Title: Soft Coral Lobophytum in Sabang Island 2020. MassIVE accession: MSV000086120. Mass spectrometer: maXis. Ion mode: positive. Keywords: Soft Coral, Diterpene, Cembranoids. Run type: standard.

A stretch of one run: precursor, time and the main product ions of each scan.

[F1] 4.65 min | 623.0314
-----
289.9322[4]
331.9436[8]
351.9513[6]
353.9481[4]
393.9638[16]
413.9721[9]
415.9661[9]
455.9826[16]
457.9785[4]
475.9897[15]
477.9860[30]
540.0042[77]
541.0074[10]
558.0151[24]
623.0321[100]
-----

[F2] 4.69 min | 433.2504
-----
164.0225[1]
209.0598[6]
221.0605[2]
247.1499[2]
341.1973[2]
355.1786[1]
359.2104[2]
363.2072[7]
364.2098[1]
371.2119[3]
373.2261[1]
387.2042[3]
388.2150[2]
401.2221[9]
402.2291[2]
403.2026[47]
404.2056[11]
405.2075[2]
418.2279[2]
433.2504[100]
-----

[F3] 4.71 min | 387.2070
-----
81.0357[4]
84.9226[5]
107.0553[4]
119.0577[4]
123.0142[7]
145.0363[5]
175.0524[12]
175.0880[5]
185.0749[5]
191.0863[5]
203.0497[5]
204.0589[8]
261.0950[29]
273.0958[25]
325.1666[7]
326.1734[4]
327.1817[5]
355.1788[76]
356.1813[13]
357.1908[9]
385.1908[16]
387.2060[100]
-----

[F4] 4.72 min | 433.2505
-----
193.0635[1]
209.0598[7]
221.0983[1]
247.1530[2]
249.0935[1]
317.1638[2]
341.2023[2]
355.1844[1]
359.2101[4]
363.2054[8]
364.2093[2]
371.2140[2]
373.2275[2]
387.2075[4]
388.2090[1]
401.2230[11]
402.2264[2]
403.2015[46]
404.2058[13]
405.2104[2]
418.2264[1]
433.2508[100]
-----

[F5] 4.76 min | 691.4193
-----
323.1879[100]
324.1912[21]
325.1938[2]
339.1838[27]
340.1870[7]
355.1785[8]
356.1854[4]
357.1950[77]
358.1986[17]
359.2043[3]
-----

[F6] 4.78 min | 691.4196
-----
296.1972[2]
323.1877[100]
324.1918[23]
325.1946[3]
338.1738[3]
339.1835[36]
340.1873[9]
341.1968[4]
355.1787[21]
356.1836[8]
357.1953[72]
358.1986[17]
359.2038[4]
371.1739[5]
371.2120[5]
372.1882[2]
372.2165[4]
373.1908[8]
375.2045[3]
689.3743[2]
689.3922[2]
-----

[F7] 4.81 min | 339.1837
-----
95.0539[6]
105.0375[5]
109.0353[7]
119.0575[7]
121.0751[5]
131.0596[8]
133.0731[6]
145.0743[6]
147.0911[8]
149.0732[22]
157.0784[12]
159.0931[6]
161.0720[16]
171.0929[7]
173.0738[7]
175.0901[6]
201.1085[5]
209.1127[5]
213.1098[5]
283.1918[8]
337.1690[19]
339.1832[100]
-----

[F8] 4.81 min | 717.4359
-----
369.1961[5]
371.1750[12]
372.1784[3]
399.2078[4]
401.2232[100]
402.2267[26]
403.2289[4]
-----

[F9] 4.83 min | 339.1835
-----
81.0354[1]
93.0389[1]
95.0174[1]
95.0524[1]
105.0408[1]
119.0576[1]
131.0629[1]
133.0754[1]
143.0594[1]
145.0746[1]
147.0920[1]
149.0731[2]
159.0591[1]
161.0746[1]
175.0899[1]
189.1069[1]
197.1131[1]
213.1118[1]
215.1270[1]
283.1888[1]
337.1723[1]
339.1835[100]
-----

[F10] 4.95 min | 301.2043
-----
91.0214[35]
93.0377[36]
105.0392[63]
107.0558[63]
109.0351[39]
119.0571[62]
121.0734[44]
131.0582[49]
133.0748[52]
143.0598[37]
145.0760[73]
147.0929[34]
149.0710[100]
157.0776[69]
159.0931[51]
161.0723[62]
163.0883[40]
171.0948[45]
173.1112[34]
175.0900[88]
215.1236[34]
227.1623[42]
-----

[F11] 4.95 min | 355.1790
-----
81.0356[7]
119.0544[7]
121.0741[11]
123.0535[17]
131.0579[8]
161.0714[8]
173.0717[8]
175.0899[10]
176.0930[8]
185.0725[7]
185.1088[7]
187.0873[6]
190.1128[15]
230.1237[8]
257.0994[7]
309.1335[7]
323.1504[9]
327.1754[8]
337.1688[8]
339.1865[6]
353.1649[10]
355.1800[100]
-----

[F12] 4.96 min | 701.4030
-----
338.1711[2]
339.1830[9]
341.1956[3]
345.1583[2]
353.1646[16]
354.1693[5]
355.1783[19]
356.1835[5]
357.1961[8]
367.1797[3]
369.1959[67]
370.1962[12]
371.1770[6]
371.2114[5]
383.1756[3]
383.2126[3]
385.1906[100]
386.1938[20]
387.2075[29]
388.2093[6]
389.1928[5]
401.2231[8]
-----

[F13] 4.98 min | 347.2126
-----
91.0215[45]
93.0376[52]
105.0389[69]
107.0553[79]
119.0572[87]
121.0731[47]
123.0520[35]
131.0587[59]
133.0745[68]
135.0541[45]
143.0603[48]
145.0768[57]
147.0556[69]
149.0713[73]
151.0513[39]
157.0779[47]
159.0578[47]
159.0925[41]
161.0724[56]
165.0687[52]
171.0944[38]
177.0691[100]
-----

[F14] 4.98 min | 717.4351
-----
337.1664[6]
339.1838[10]
340.1875[2]
341.1980[3]
369.1955[100]
370.1989[23]
371.1797[5]
371.2006[5]
399.2076[3]
401.2232[73]
402.2262[18]
403.2299[2]
-----

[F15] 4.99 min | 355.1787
-----
91.0219[14]
97.0328[7]
105.0393[10]
119.0560[15]
121.0759[9]
147.0916[9]
159.0589[7]
161.0716[14]
173.0766[8]
174.0772[9]
197.1132[9]
223.1302[9]
225.1160[7]
229.1087[9]
243.0853[9]
251.0911[7]
309.1323[16]
309.1725[8]
314.2017[7]
337.1621[12]
353.1626[15]
355.1769[100]
-----

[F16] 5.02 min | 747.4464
-----
339.1870[3]
355.1786[3]
369.1951[100]
370.1999[23]
371.1774[4]
371.2041[5]
385.1906[11]
386.1938[3]
387.2013[2]
401.2218[5]
-----

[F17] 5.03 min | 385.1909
-----
133.0752[6]
149.0713[6]
161.0347[5]
175.0511[33]
177.0292[13]
179.0477[5]
179.0822[6]
180.0899[6]
204.0563[12]
205.0354[5]
261.0932[41]
273.0971[36]
323.1867[7]
327.1840[9]
353.1628[28]
354.1695[7]
355.1790[100]
356.1830[14]
369.1963[7]
370.2050[7]
383.2177[6]
385.1903[79]
-----

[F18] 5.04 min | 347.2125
-----
91.0209[33]
105.0403[38]
107.0549[39]
119.0576[44]
121.0730[60]
123.0518[32]
131.0587[51]
133.0755[59]
135.0541[43]
143.0618[29]
145.0755[47]
149.0714[57]
157.0770[34]
159.0944[28]
161.0738[52]
161.1095[36]
165.0673[28]
169.0780[31]
171.0935[28]
173.1103[32]
177.0693[100]
195.0973[32]
-----

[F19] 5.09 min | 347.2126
-----
93.0374[63]
105.0397[71]
109.0713[51]
119.0574[81]
121.0727[87]
123.0159[74]
123.0530[57]
129.0419[50]
131.0589[90]
133.0744[73]
135.0549[84]
135.0906[57]
145.0763[100]
147.0547[94]
149.0720[80]
157.0778[85]
159.0579[86]
159.0936[50]
165.0683[74]
169.0787[60]
173.0742[52]
191.0859[60]
-----

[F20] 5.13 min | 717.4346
-----
327.1813[3]
337.1677[12]
339.1837[18]
340.1870[4]
341.1987[7]
353.1616[3]
355.1791[6]
357.1940[3]
369.1949[27]
370.1970[6]
371.1749[8]
371.2104[8]
372.2147[3]
385.1955[3]
387.1739[3]
387.2021[3]
399.2070[9]
400.2082[3]
401.2232[100]
402.2262[26]
403.1627[3]
403.2278[5]
-----

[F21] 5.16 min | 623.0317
-----
269.9231[3]
289.9323[5]
290.9146[4]
291.9267[3]
331.9422[8]
351.9516[7]
393.9639[17]
413.9703[11]
415.9656[11]
455.9834[18]
457.9784[6]
475.9899[17]
477.9854[29]
478.9828[4]
540.0042[82]
541.0070[8]
558.0144[26]
559.0197[4]
623.0318[100]
-----

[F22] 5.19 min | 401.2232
-----
163.0140[3]
164.0226[1]
178.0389[3]
245.1350[3]
316.1525[2]
331.1776[5]
339.1827[2]
341.1983[4]
342.2023[1]
354.1701[3]
356.1871[1]
369.1927[3]
371.1753[64]
372.1788[12]
373.1827[3]
386.2011[3]
399.2089[2]
401.2231[100]
-----

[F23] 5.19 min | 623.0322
-----
289.9302[6]
331.9439[8]
351.9508[5]
393.9637[15]
413.9697[10]
415.9661[10]
455.9831[14]
457.9791[4]
475.9896[16]
477.9853[31]
540.0038[79]
541.0092[10]
558.0159[29]
623.0318[100]
-----

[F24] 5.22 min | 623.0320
-----
331.9434[8]
351.9521[5]
353.9471[4]
393.9629[14]
413.9718[9]
415.9659[8]
455.9830[12]
457.9766[4]
475.9900[15]
477.9849[26]
478.9854[4]
540.0043[76]
541.0080[9]
558.0165[24]
623.0323[100]
-----

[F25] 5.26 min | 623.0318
-----
289.9317[4]
291.9263[3]
331.9433[9]
351.9517[7]
353.9448[3]
393.9633[15]
413.9719[8]
415.9654[8]
455.9820[15]
457.9781[5]
475.9902[17]
477.9857[25]
540.0036[69]
541.0081[8]
558.0147[22]
623.0316[100]
-----

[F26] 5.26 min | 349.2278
-----
93.0377[60]
95.0536[39]
105.0393[81]
107.0555[82]
119.0577[75]
121.0737[48]
131.0585[46]
133.0754[74]
135.0545[76]
145.0781[42]
147.0557[46]
149.0719[81]
157.0782[44]
159.0936[46]
161.0725[84]
163.0526[58]
165.0678[65]
171.0944[57]
173.0743[50]
175.0893[68]
177.0693[100]
187.0903[40]
-----

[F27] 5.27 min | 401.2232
-----
163.0128[5]
331.1799[3]
339.1795[5]
341.1999[11]
343.1804[3]
371.1742[100]
372.1785[18]
373.1849[6]
386.2003[4]
399.2085[3]
401.2239[40]
-----

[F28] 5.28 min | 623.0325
-----
289.9303[4]
331.9434[8]
351.9513[6]
393.9633[13]
413.9706[10]
415.9662[9]
455.9842[12]
457.9788[4]
475.9899[15]
477.9849[25]
540.0037[75]
541.0060[10]
558.0151[21]
559.0161[4]
623.0311[100]
-----

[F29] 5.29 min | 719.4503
-----
325.1649[5]
337.1689[7]
339.1844[13]
341.2002[5]
343.1774[6]
354.1662[6]
355.1771[12]
357.1940[6]
369.1953[100]
370.1987[31]
371.1743[60]
372.1774[14]
373.1917[8]
387.1655[11]
389.1836[9]
401.1532[5]
401.2225[87]
402.2263[22]
403.1623[9]
403.2362[5]
405.1773[8]
717.3677[12]
-----

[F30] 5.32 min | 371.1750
-----
81.0347[5]
83.0154[3]
93.0375[4]
109.0002[2]
119.0578[4]
133.0749[3]
135.0925[3]
144.0321[2]
145.0371[7]
147.0928[6]
151.0900[3]
158.0450[3]
175.0900[3]
188.0236[4]
188.8961[2]
231.1215[2]
295.1546[7]
327.1818[7]
338.1753[4]
339.1526[3]
369.1945[100]
371.1760[18]
-----

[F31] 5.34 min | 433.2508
-----
143.0597[3]
162.9900[3]
164.9934[3]
165.0693[3]
209.0604[3]
215.0408[3]
267.1100[3]
355.1977[3]
359.2106[5]
363.2054[6]
369.1942[3]
371.1715[6]
371.2079[4]
377.2145[3]
386.1937[3]
387.1997[3]
401.2215[14]
403.2047[34]
404.2067[11]
418.2356[3]
431.2337[9]
433.2493[100]
-----

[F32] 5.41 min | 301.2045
-----
81.0363[29]
93.0380[54]
105.0398[55]
107.0549[72]
109.0357[39]
119.0570[54]
121.0734[61]
131.0583[39]
133.0749[60]
135.0544[30]
135.0905[56]
143.0611[45]
145.0757[60]
147.0923[32]
149.0716[100]
157.0776[57]
159.0929[31]
161.0728[37]
163.0889[82]
173.1100[31]
175.0904[96]
301.2036[38]
-----

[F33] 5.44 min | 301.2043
-----
81.0359[37]
93.0371[55]
95.0172[30]
105.0395[49]
107.0551[62]
109.0347[44]
119.0568[46]
121.0727[51]
131.0579[41]
133.0741[44]
135.0543[35]
135.0908[51]
145.0761[53]
147.0927[29]
149.0711[99]
157.0774[30]
159.0940[47]
161.0717[45]
163.0891[100]
173.1108[34]
175.0898[75]
301.2033[36]
-----

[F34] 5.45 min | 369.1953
-----
91.0207[1]
93.0403[1]
109.0695[1]
121.0767[1]
123.0527[2]
145.0774[2]
161.0735[1]
163.0474[1]
171.0576[2]
177.0724[2]
183.0958[2]
188.8936[3]
206.9108[2]
238.9461[1]
247.1136[1]
299.1498[32]
300.1518[4]
313.1729[2]
327.1820[14]
328.1846[3]
331.1758[2]
369.1954[100]
-----

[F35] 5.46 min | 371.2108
-----
229.1047[1]
271.1534[1]
283.1520[2]
287.1501[1]
299.1492[46]
300.1530[10]
313.1653[1]
314.1729[1]
327.1830[10]
328.1856[2]
339.1832[1]
369.1949[34]
371.2105[100]
-----

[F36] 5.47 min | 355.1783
-----
81.0362[8]
85.9315[6]
90.9427[8]
109.0682[8]
119.0597[5]
123.0562[5]
131.0594[5]
133.0759[11]
149.1051[5]
161.0733[7]
163.0904[10]
169.0760[8]
171.0927[5]
175.0927[13]
199.0891[6]
203.0827[5]
223.0938[5]
229.0425[5]
241.1016[5]
313.1954[6]
353.1638[8]
355.1778[100]
-----

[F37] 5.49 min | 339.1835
-----
93.0373[2]
105.0401[2]
109.0380[2]
119.0568[5]
131.0594[3]
133.0748[4]
135.0530[2]
145.0772[5]
147.0584[2]
147.0932[2]
149.0708[7]
157.0766[4]
159.0574[3]
161.0729[4]
171.0943[5]
173.1094[2]
227.1259[6]
250.1566[3]
283.1922[4]
300.2222[3]
337.1678[4]
339.1836[100]
-----

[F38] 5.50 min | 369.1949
-----
105.0369[1]
114.9768[1]
133.0753[2]
144.9690[2]
145.0780[1]
151.0834[1]
160.9734[1]
165.0328[2]
188.8987[1]
201.0385[1]
201.0695[2]
224.9229[1]
246.8566[1]
259.0812[3]
271.1157[2]
299.1499[13]
300.1577[2]
327.1812[5]
328.1800[3]
339.1713[1]
367.1848[2]
369.1956[100]
-----

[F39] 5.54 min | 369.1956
-----
105.0405[2]
119.0580[2]
121.0376[2]
121.0697[1]
123.0503[2]
133.0750[1]
135.0576[1]
145.0728[2]
147.0583[1]
149.0706[1]
163.0882[1]
165.0358[1]
188.8978[2]
195.0138[1]
204.0743[1]
206.9099[1]
237.0830[1]
299.1497[3]
327.1799[2]
339.1825[2]
367.1819[4]
369.1952[100]
-----

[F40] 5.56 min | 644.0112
-----
145.0748[6]
149.0708[4]
151.0477[5]
159.0555[4]
173.1108[5]
205.1024[7]
213.1084[7]
223.1320[7]
323.1879[6]
324.1918[21]
325.2042[100]
326.2075[28]
327.1854[31]
328.2089[8]
329.1954[5]
329.2166[6]
339.1821[38]
340.1911[10]
341.1981[18]
357.1957[5]
369.1929[7]
644.0108[6]
-----

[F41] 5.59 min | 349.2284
-----
93.0371[24]
105.0384[28]
107.0544[39]
119.0574[42]
121.0726[33]
131.0577[23]
133.0745[36]
135.0546[20]
145.0748[35]
147.0563[23]
147.0922[26]
149.0719[35]
157.0776[32]
159.0926[23]
161.0725[26]
161.1104[23]
171.0717[23]
173.0747[22]
175.0889[22]
177.0685[39]
180.0764[100]
189.0829[77]
-----

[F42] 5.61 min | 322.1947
-----
93.0378[5]
105.0394[5]
107.0555[5]
109.0714[4]
119.0569[5]
121.0728[10]
133.0744[5]
145.0766[4]
147.0921[4]
149.0718[5]
155.0491[4]
159.0933[5]
161.0497[9]
170.0560[6]
171.0715[27]
180.0773[100]
181.0805[4]
189.0835[76]
198.0894[8]
207.0503[4]
291.1136[5]
322.1945[42]
-----

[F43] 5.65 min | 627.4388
-----
180.0775[3]
189.0833[2]
322.1953[16]
322.6970[7]
323.1955[3]
325.2035[100]
326.2071[22]
327.2106[3]
359.1807[3]
-----

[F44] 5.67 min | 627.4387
-----
322.1950[13]
322.6970[6]
323.1895[5]
325.2035[100]
326.2068[22]
327.2112[3]
359.1813[2]
624.0328[2]
-----

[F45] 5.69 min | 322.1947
-----
95.0539[5]
105.0401[5]
107.0546[5]
119.0576[5]
121.0733[8]
131.0586[4]
133.0755[6]
145.0750[5]
147.0927[4]
152.0393[4]
155.0498[5]
159.0946[5]
161.0488[6]
170.0565[5]
171.0711[24]
180.0771[100]
181.0800[5]
189.0831[68]
198.0895[8]
275.1187[5]
291.1146[6]
322.1941[37]
-----

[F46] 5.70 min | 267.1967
-----
133.0737[11]
143.0595[15]
145.0751[13]
155.0624[18]
157.0774[22]
159.0934[20]
169.0787[48]
171.0943[13]
173.1123[14]
181.0809[12]
182.0870[16]
183.0962[28]
185.1111[15]
196.1048[15]
197.1132[48]
199.1284[17]
211.1294[52]
212.1364[18]
225.1461[19]
237.1494[18]
252.1742[13]
267.1960[100]
-----

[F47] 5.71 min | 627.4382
-----
322.1941[5]
322.6957[3]
323.1884[11]
324.1903[3]
325.2034[100]
326.2074[20]
327.2112[3]
624.0331[7]
-----

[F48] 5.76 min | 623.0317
-----
269.9242[4]
287.9353[4]
289.9314[7]
291.9279[4]
323.1882[10]
325.2034[12]
329.9466[4]
331.9440[12]
351.9497[7]
353.9486[4]
393.9637[20]
395.9578[4]
413.9704[13]
415.9670[12]
455.9822[18]
457.9765[6]
475.9892[21]
477.9854[35]
540.0040[87]
541.0074[8]
558.0151[29]
623.0326[100]
-----

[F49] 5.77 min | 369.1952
-----
107.0544[1]
119.0570[3]
121.0739[2]
129.0464[1]
145.0743[2]
147.0930[2]
153.0637[1]
161.0680[1]
161.1153[1]
171.0956[1]
180.0757[1]
188.8992[1]
189.0290[1]
229.9082[1]
239.0462[1]
255.1417[1]
299.1464[1]
309.1612[1]
349.1722[1]
353.1962[1]
367.1880[2]
369.1948[100]
-----

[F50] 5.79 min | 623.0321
-----
154.9863[4]
287.9351[4]
289.9313[4]
290.9148[4]
323.1863[8]
325.2032[5]
331.9445[9]
351.9514[7]
353.9456[3]
393.9642[16]
413.9719[10]
415.9661[11]
455.9826[14]
457.9798[4]
475.9908[18]
477.9854[31]
478.9847[4]
540.0040[75]
541.0075[9]
558.0155[25]
559.0161[3]
623.0318[100]
-----

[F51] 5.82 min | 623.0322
-----
289.9301[5]
323.1881[6]
331.9438[7]
351.9513[7]
393.9651[14]
413.9697[8]
415.9673[11]
455.9827[13]
475.9888[14]
477.9849[29]
540.0038[76]
541.0078[9]
558.0151[26]
623.0316[100]
-----

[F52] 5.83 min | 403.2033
-----
188.1321[3]
191.0847[5]
203.0466[3]
233.0594[11]
251.1078[6]
283.2509[64]
284.2542[22]
311.1877[3]
329.1615[21]
330.1690[4]
341.1927[3]
343.1821[3]
345.1618[3]
349.1894[5]
357.1908[3]
359.1920[4]
371.1346[3]
371.1743[100]
372.1782[16]
373.1889[12]
401.2231[22]
403.2027[47]
-----

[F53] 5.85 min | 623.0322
-----
289.9321[4]
323.1873[6]
331.9450[6]
333.9397[3]
351.9520[6]
353.9453[4]
393.9636[15]
413.9709[8]
415.9670[9]
455.9832[14]
457.9771[4]
475.9904[13]
477.9857[31]
540.0042[74]
541.0061[8]
558.0161[23]
623.0321[100]
-----

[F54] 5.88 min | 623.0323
-----
289.9304[4]
323.1879[7]
331.9442[7]
351.9524[5]
353.9465[4]
393.9647[13]
413.9711[10]
415.9666[10]
455.9822[14]
457.9779[5]
475.9913[15]
477.9865[30]
540.0044[79]
541.0088[8]
558.0155[22]
623.0319[100]
-----

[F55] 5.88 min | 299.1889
-----
93.0370[33]
105.0387[47]
107.0550[62]
109.0349[31]
119.0572[50]
121.0731[40]
131.0583[34]
133.0741[47]
135.0538[27]
135.0902[35]
143.0597[33]
145.0760[57]
147.0557[26]
147.0928[31]
149.0711[100]
157.0767[40]
159.0932[35]
161.0733[56]
163.0884[84]
171.0954[27]
175.0903[82]
187.0908[23]
-----

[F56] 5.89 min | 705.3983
-----
339.1827[42]
341.1648[21]
345.1574[18]
355.1805[48]
356.1815[22]
357.1929[35]
369.1620[30]
370.1647[21]
371.1757[100]
372.1797[27]
373.1916[36]
385.1543[19]
386.1606[19]
387.1698[67]
387.2022[25]
388.1781[28]
389.1857[44]
389.2187[35]
644.0100[22]
702.3856[26]
703.3846[97]
705.3996[89]
-----

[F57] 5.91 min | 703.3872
-----
323.1854[37]
339.1822[36]
353.1660[21]
355.1820[94]
356.1820[20]
357.1943[52]
369.1611[58]
369.1936[46]
370.1622[23]
371.1756[86]
373.1924[30]
385.1551[53]
385.1909[43]
386.1626[23]
386.1940[21]
387.1705[64]
388.1737[25]
389.1869[67]
389.2249[26]
644.0087[27]
701.3950[90]
703.3928[100]
-----

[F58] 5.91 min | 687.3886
-----
302.1373[18]
327.1472[37]
328.1495[11]
329.1586[11]
339.1830[44]
353.1630[23]
354.1703[20]
355.1419[13]
355.1797[73]
356.1858[14]
369.1615[30]
369.1953[80]
370.1656[48]
370.2007[24]
371.1743[91]
372.1798[24]
373.1903[40]
381.1938[13]
387.1697[13]
684.3569[13]
685.3732[59]
687.3879[100]
-----

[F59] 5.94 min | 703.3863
-----
323.1864[19]
339.1847[22]
353.1619[20]
354.1679[18]
355.1797[59]
357.1600[18]
357.1943[29]
369.1599[39]
369.1953[32]
371.1746[51]
372.1818[23]
373.1932[24]
385.1554[42]
385.1901[22]
386.1590[18]
387.1700[79]
388.1778[21]
389.1844[52]
390.1924[18]
644.0139[25]
701.3997[56]
703.3889[100]
-----

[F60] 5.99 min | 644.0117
-----
133.0733[10]
175.0886[8]
177.0686[13]
185.1131[9]
189.0698[8]
205.1020[11]
263.1231[8]
297.1327[8]
315.1906[10]
324.1900[11]
325.2035[99]
326.2071[26]
327.2142[15]
329.1244[8]
339.1852[100]
340.1866[20]
341.2006[35]
342.2020[18]
343.2094[8]
357.1944[14]
641.3830[12]
644.0114[19]
-----

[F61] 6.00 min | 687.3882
-----
313.1297[9]
327.1463[63]
329.1651[14]
337.1671[12]
339.1836[100]
340.1890[14]
341.1982[42]
353.1630[42]
354.1680[19]
355.1775[50]
356.1851[12]
357.1942[20]
369.1610[58]
369.1960[90]
370.1675[66]
371.1744[89]
372.1801[28]
373.1889[28]
385.1619[8]
669.3822[8]
685.3741[42]
687.3903[70]
-----

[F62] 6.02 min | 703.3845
-----
323.1856[16]
339.1819[39]
353.1653[31]
354.1686[15]
355.1792[47]
356.1843[24]
357.1594[14]
357.1953[20]
369.1618[27]
369.1970[40]
370.1668[20]
370.1961[13]
371.1745[100]
372.1821[28]
373.1902[17]
385.1547[19]
387.1707[62]
388.1781[18]
389.1877[24]
644.0099[18]
701.3952[49]
703.3942[71]
-----

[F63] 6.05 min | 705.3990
-----
329.1984[30]
339.1832[48]
340.1908[55]
341.1984[24]
354.1725[19]
355.1783[51]
356.1789[23]
357.1937[20]
369.1554[36]
369.1960[19]
370.1635[26]
371.1725[61]
372.1781[27]
373.1880[17]
387.1714[42]
387.2051[48]
388.1750[27]
389.1841[48]
644.0102[28]
702.4042[26]
703.3937[100]
705.3958[83]
-----
